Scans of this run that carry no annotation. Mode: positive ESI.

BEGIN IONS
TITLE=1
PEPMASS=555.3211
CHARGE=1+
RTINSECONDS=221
546.7945 102
538.3477 85
537.2836 255
533.5350 29
523.2892 38
513.9686 33
513.1908 107
511.2238 43
507.6688 48
500.0472 39
499.0000 242
497.2879 517
496.2048 41
495.2405 164
493.1272 31
483.3416 55
475.1160 84
467.3336 54
465.3054 51
457.1902 74
444.1422 90
443.1678 999
425.2898 116
423.2421 70
385.3157 69
383.2635 32
379.2398 32
353.0492 28
335.2645 42
331.1355 35
315.0406 56
298.1568 47
297.0968 545
283.0953 28
185.0521 53
166.9585 37
END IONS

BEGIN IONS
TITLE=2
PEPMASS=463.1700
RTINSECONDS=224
463.1705 681
407.1033 999
351.0403 206
275.0089 157
END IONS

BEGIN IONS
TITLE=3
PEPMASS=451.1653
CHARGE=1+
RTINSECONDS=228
433.1219 462
395.0759 999
387.1675 536
331.0861 44
END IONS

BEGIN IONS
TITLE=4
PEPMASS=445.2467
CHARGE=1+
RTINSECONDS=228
436.7466 81
429.1776 127
428.2859 999
427.2879 676
413.2848 27
409.2199 91
401.3047 28
399.3533 49
387.1689 47
385.1965 70
357.1017 29
355.2539 21
325.2020 30
315.1884 31
313.2391 48
271.2224 131
253.1786 31
END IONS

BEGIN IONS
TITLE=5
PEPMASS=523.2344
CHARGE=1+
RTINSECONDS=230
514.7266 537
506.1997 95
505.1496 205
492.8735 25
491.3100 58
488.1802 32
487.4090 24
469.8961 32
465.8657 32
465.2173 999
463.2580 101
458.8942 39
450.3259 27
444.4672 38
443.6754 41
435.3427 32
409.0782 30
407.1776 21
397.1433 21
393.4552 21
392.4086 25
343.0037 33
339.2177 21
END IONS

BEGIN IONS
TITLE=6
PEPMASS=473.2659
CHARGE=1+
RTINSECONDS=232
468.1289 35
467.3745 999
461.6730 64
456.2879 46
455.2334 132
441.2279 40
438.2954 20
437.0563 32
425.3628 313
423.2871 20
417.1172 47
415.2315 42
414.1552 55
413.1010 187
411.3049 22
410.2388 37
409.1271 127
402.8811 23
388.1679 31
387.4216 23
373.3832 20
END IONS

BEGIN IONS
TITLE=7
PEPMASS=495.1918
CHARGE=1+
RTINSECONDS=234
477.2701 22
440.0690 27
439.0883 999
369.1569 129
END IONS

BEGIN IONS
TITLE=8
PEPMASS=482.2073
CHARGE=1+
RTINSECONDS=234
465.1682 247
464.1661 361
426.1165 554
425.1110 594
399.8608 168
387.1891 166
386.2080 223
376.3290 152
370.1877 357
368.2303 182
352.1719 143
302.0822 134
230.0964 247
223.0909 139
195.0417 646
183.1750 194
177.1128 224
176.9510 156
165.0905 196
154.0837 168
133.0862 999
124.0814 147
121.0650 422
91.0148 119
END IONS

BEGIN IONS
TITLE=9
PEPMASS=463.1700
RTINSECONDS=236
463.1723 999
407.1035 652
351.0406 134
275.0090 112
END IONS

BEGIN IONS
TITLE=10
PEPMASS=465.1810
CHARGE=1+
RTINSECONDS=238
433.7676 26
433.1498 999
409.1230 426
387.1726 651
377.0911 22
331.1369 38
END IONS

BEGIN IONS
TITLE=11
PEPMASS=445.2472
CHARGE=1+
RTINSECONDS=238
436.9124 23
429.1996 85
428.2985 999
427.3138 467
409.3283 27
387.2462 21
385.3037 28
316.3608 29
303.2528 21
END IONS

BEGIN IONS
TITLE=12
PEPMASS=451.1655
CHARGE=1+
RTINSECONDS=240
433.9561 24
433.0973 450
395.0336 999
387.1292 519
377.0294 24
331.0891 42
END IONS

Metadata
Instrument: LTQ Velos ETD
Sample: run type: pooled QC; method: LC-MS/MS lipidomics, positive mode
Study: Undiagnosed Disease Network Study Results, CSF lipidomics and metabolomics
